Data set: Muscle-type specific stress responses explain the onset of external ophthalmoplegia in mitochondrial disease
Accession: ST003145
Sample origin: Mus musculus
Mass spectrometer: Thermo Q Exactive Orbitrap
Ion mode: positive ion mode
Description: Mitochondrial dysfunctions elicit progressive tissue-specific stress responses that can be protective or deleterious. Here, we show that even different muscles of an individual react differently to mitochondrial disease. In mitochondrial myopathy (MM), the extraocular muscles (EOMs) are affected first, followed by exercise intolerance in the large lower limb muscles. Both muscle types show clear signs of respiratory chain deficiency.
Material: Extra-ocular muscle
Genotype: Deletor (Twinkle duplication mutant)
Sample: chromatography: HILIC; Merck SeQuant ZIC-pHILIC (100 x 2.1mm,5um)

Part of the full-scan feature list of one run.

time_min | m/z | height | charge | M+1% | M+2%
2.60 | 325.248 | 9.0e5 | - | - | -
2.60 | 301.164 | 7.8e5 | - | - | -
2.60 | 163.148 | 6.4e5 | - | - | -
2.60 | 245.175 | 6.3e5 | - | - | -
2.60 | 352.197 | 5.9e5 | - | - | -
2.60 | 257.138 | 5.6e5 | - | - | -
2.60 | 184.170 | 5.1e5 | - | - | -
2.60 | 329.232 | 4.9e5 | - | - | -
2.60 | 392.228 | 4.3e5 | - | - | -
2.62 | 234.134 | 2.2e6 | - | - | -
2.62 | 169.122 | 1.9e6 | - | - | -
2.62 | 245.186 | 1.0e6 | - | - | -
2.62 | 133.101 | 8.7e5 | - | - | -
2.62 | 290.160 | 7.9e5 | - | - | -
2.62 | 298.222 | 7.3e5 | - | - | -
2.62 | 284.170 | 6.6e5 | - | - | -
2.62 | 208.170 | 5.1e5 | - | - | -
2.62 | 181.159 | 4.5e5 | - | - | -
2.64 | 199.097 | 2.3e6 | - | - | -
2.64 | 248.186 | 1.9e6 | - | - | -
2.64 | 200.165 | 1.7e6 | - | - | -
2.64 | 262.074 | 1.1e6 | - | - | -
2.64 | 274.165 | 1.1e6 | - | - | -
2.64 | 87.080 | 1.0e6 | - | - | -
2.64 | 281.196 | 8.6e5 | - | - | -
2.64 | 298.186 | 8.2e5 | - | - | -
2.64 | 358.368 | 7.6e5 | - | - | -
2.64 | 135.080 | 7.6e5 | - | - | -
2.64 | 195.102 | 7.3e5 | - | - | -
2.64 | 123.117 | 6.1e5 | - | - | -
2.64 | 210.126 | 5.1e5 | - | - | -
2.66 | 198.185 | 1.3e6 | - | - | -
2.66 | 177.149 | 1.1e6 | - | - | -
2.66 | 319.259 | 9.9e5 | - | - | -
2.66 | 185.154 | 9.5e5 | - | - | -
2.66 | 448.290 | 8.8e5 | - | - | -
2.66 | 328.233 | 8.2e5 | - | - | -
2.66 | 208.154 | 8.0e5 | - | - | -
2.66 | 264.181 | 7.6e5 | - | - | -
2.68 | 202.107 | 2.2e6 | - | - | -
2.68 | 240.144 | 2.0e6 | - | - | -
2.68 | 232.154 | 1.8e6 | - | - | -
2.68 | 186.149 | 1.4e6 | - | - | -
2.68 | 280.167 | 8.1e5 | - | - | -
2.68 | 189.112 | 7.7e5 | - | - | -
2.68 | 293.190 | 6.0e5 | - | - | -
2.68 | 172.170 | 4.4e5 | - | - | -
2.68 | 221.190 | 4.0e5 | - | - | -
2.69 | 191.128 | 1.4e6 | - | - | -
2.69 | 265.165 | 1.4e6 | - | - | -
2.69 | 288.093 | 1.4e6 | - | - | -
2.69 | 336.202 | 1.2e6 | - | - | -
2.69 | 223.118 | 1.2e6 | - | - | -
2.69 | 165.127 | 1.2e6 | - | - | -
2.69 | 227.212 | 7.8e5 | - | - | -
2.69 | 343.186 | 7.1e5 | - | - | -
2.69 | 200.201 | 6.8e5 | - | - | -
2.69 | 257.222 | 6.4e5 | - | - | -
2.69 | 208.133 | 6.4e5 | - | - | -
2.69 | 115.075 | 4.9e5 | - | - | -
2.69 | 210.185 | 4.5e5 | - | - | -
2.69 | 534.311 | 4.5e5 | - | - | -
2.71 | 274.201 | 2.2e6 | - | - | -
2.71 | 267.180 | 1.7e6 | - | - | -
2.71 | 284.207 | 1.4e6 | - | - | -
2.71 | 270.218 | 1.4e6 | - | - | -
2.71 | 226.165 | 1.2e6 | - | - | -
2.71 | 237.133 | 9.9e5 | - | - | -
2.71 | 490.286 | 6.5e5 | - | - | -
2.71 | 260.258 | 6.3e5 | - | - | -
2.71 | 216.131 | 5.0e5 | - | - | -
2.71 | 228.159 | 4.4e5 | - | - | -
2.71 | 141.127 | 4.1e5 | - | - | -
2.73 | 139.075 | 1.3e6 | - | - | -
2.73 | 185.081 | 9.2e5 | - | - | -
2.73 | 149.060 | 4.8e5 | - | - | -
2.73 | 118.065 | 4.6e5 | - | - | -
2.73 | 289.257 | 4.3e5 | - | - | -
2.75 | 206.175 | 2.2e6 | - | - | -
2.75 | 173.117 | 2.2e6 | - | - | -
2.75 | 254.160 | 1.9e6 | - | - | -
2.75 | 59.049 | 1.8e6 | - | - | -
2.75 | 171.149 | 1.5e6 | - | - | -
2.75 | 268.175 | 1.5e6 | - | - | -
2.75 | 174.157 | 1.4e6 | - | - | -
2.75 | 207.102 | 1.3e6 | - | - | -
2.75 | 252.144 | 1.2e6 | - | - | -
2.75 | 314.217 | 1.1e6 | - | - | -
2.75 | 230.248 | 9.7e5 | - | - | -
2.75 | 322.186 | 9.3e5 | - | - | -
2.75 | 175.133 | 9.3e5 | - | - | -
2.75 | 175.147 | 8.6e5 | - | - | -
2.75 | 151.112 | 8.4e5 | - | - | -
2.75 | 260.149 | 8.4e5 | - | - | -
2.75 | 410.239 | 7.6e5 | - | - | -
2.75 | 113.096 | 6.0e5 | - | - | -
2.75 | 188.092 | 5.3e5 | - | - | -
2.75 | 338.181 | 4.7e5 | - | - | -
2.75 | 374.254 | 4.4e5 | - | - | -
2.77 | 117.091 | 2.3e6 | - | - | -
2.77 | 196.118 | 2.0e6 | - | - | -
2.77 | 231.170 | 1.7e6 | - | - | -
2.77 | 179.091 | 1.7e6 | - | - | -
2.77 | 157.086 | 1.7e6 | - | - | -
2.77 | 109.101 | 1.3e6 | - | - | -
2.77 | 171.138 | 1.2e6 | - | - | -
2.77 | 225.112 | 1.1e6 | - | - | -
2.77 | 179.107 | 1.1e6 | - | - | -
2.77 | 149.117 | 9.5e5 | - | - | -
2.77 | 203.128 | 8.7e5 | - | - | -
2.77 | 243.123 | 7.4e5 | - | - | -
2.77 | 87.044 | 6.5e5 | - | - | -
2.77 | 103.075 | 6.2e5 | - | - | -
2.77 | 150.091 | 5.8e5 | - | - | -
2.77 | 136.022 | 5.5e5 | - | - | -
2.77 | 164.107 | 5.2e5 | - | - | -
2.77 | 180.138 | 4.6e5 | - | - | -
2.77 | 136.112 | 3.8e5 | - | - | -
2.79 | 260.186 | 2.3e6 | 1 | 19 | -
2.79 | 157.142 | 2.1e6 | - | - | -
2.79 | 139.112 | 7.8e5 | - | - | -
2.79 | 471.256 | 7.6e5 | - | - | -
2.79 | 122.096 | 7.2e5 | - | - | -
2.79 | 218.175 | 7.1e5 | - | - | -
2.79 | 167.070 | 6.7e5 | - | - | -
2.79 | 278.160 | 5.3e5 | - | - | -
2.79 | 302.212 | 4.6e5 | - | - | -
2.79 | 362.254 | 3.1e5 | - | - | -
2.81 | 270.191 | 2.3e6 | - | - | -
2.81 | 167.118 | 2.1e6 | - | - | -
2.81 | 190.144 | 1.3e6 | - | - | -
2.81 | 446.260 | 1.2e6 | - | - | -
2.81 | 327.201 | 1.0e6 | - | - | -
2.81 | 182.154 | 7.8e5 | - | - | -
2.81 | 181.086 | 7.1e5 | - | - | -
2.81 | 343.295 | 6.9e5 | - | - | -
2.81 | 303.192 | 6.6e5 | - | - | -
2.81 | 58.065 | 6.3e5 | - | - | -
2.81 | 350.181 | 5.5e5 | - | - | -
2.81 | 175.096 | 4.2e5 | - | - | -
2.81 | 153.127 | 4.1e5 | - | - | -
2.81 | 232.112 | 3.5e5 | - | - | -
2.81 | 56.050 | 3.4e5 | - | - | -
2.83 | 218.157 | 1.9e6 | - | - | -
2.83 | 292.212 | 1.7e6 | - | - | -
2.83 | 182.139 | 1.1e6 | - | - | -
2.83 | 146.118 | 1.0e6 | - | - | -
2.83 | 232.227 | 3.6e5 | - | - | -
2.85 | 210.134 | 1.5e6 | - | - | -
2.85 | 174.155 | 1.4e6 | - | - | -
2.85 | 157.122 | 8.6e5 | - | - | -
2.85 | 194.118 | 8.5e5 | - | - | -
2.85 | 308.170 | 7.5e5 | - | - | -
2.85 | 160.097 | 6.8e5 | - | - | -
2.85 | 464.285 | 6.3e5 | - | - | -
2.85 | 196.133 | 6.1e5 | - | - | -
2.85 | 453.245 | 5.9e5 | - | - | -
2.85 | 336.070 | 5.1e5 | - | - | -
2.85 | 119.086 | 4.9e5 | - | - | -
2.85 | 212.128 | 4.7e5 | - | - | -
2.85 | 176.107 | 4.5e5 | - | - | -
2.85 | 306.264 | 4.1e5 | - | - | -
2.87 | 137.096 | 1.9e6 | - | - | -
2.87 | 88.075 | 1.3e6 | - | - | -
2.87 | 129.127 | 9.5e5 | - | - | -
2.87 | 140.107 | 9.2e5 | - | - | -
2.87 | 107.070 | 8.7e5 | - | - | -
2.87 | 162.091 | 5.4e5 | - | - | -
2.87 | 179.070 | 5.3e5 | - | - | -
2.87 | 226.144 | 4.5e5 | - | - | -
2.87 | 170.154 | 4.3e5 | - | - | -
2.87 | 223.133 | 4.2e5 | - | - | -
2.87 | 168.110 | 3.8e5 | - | - | -
2.87 | 125.060 | 2.6e5 | - | - | -
2.89 | 152.107 | 1.6e6 | - | - | -
2.89 | 73.065 | 1.1e6 | - | - | -
2.89 | 343.172 | 7.8e5 | - | - | -
2.89 | 192.102 | 5.1e5 | - | - | -
2.89 | 253.155 | 3.8e5 | - | - | -
2.89 | 289.176 | 3.6e5 | - | - | -
2.89 | 148.076 | 3.5e5 | - | - | -
2.91 | 138.091 | 2.2e6 | - | - | -
2.91 | 198.149 | 1.6e6 | - | - | -
2.91 | 402.233 | 1.3e6 | - | - | -
2.91 | 439.229 | 1.3e6 | - | - | -
2.91 | 159.102 | 1.3e6 | - | - | -
2.91 | 130.123 | 1.2e6 | - | - | -
2.91 | 361.197 | 7.6e5 | - | - | -
2.91 | 91.075 | 5.9e5 | - | - | -
2.91 | 99.080 | 5.5e5 | - | - | -
2.91 | 196.154 | 5.0e5 | - | - | -
2.91 | 199.108 | 4.4e5 | - | - | -
2.91 | 153.102 | 4.2e5 | - | - | -
2.91 | 307.175 | 3.8e5 | - | - | -
2.93 | 152.084 | 2.2e6 | - | - | -
2.93 | 248.141 | 2.0e6 | - | - | -
2.93 | 238.157 | 1.6e6 | - | - | -
2.93 | 220.154 | 1.5e6 | - | - | -
2.93 | 180.102 | 1.2e6 | - | - | -
2.93 | 238.144 | 1.2e6 | - | - | -
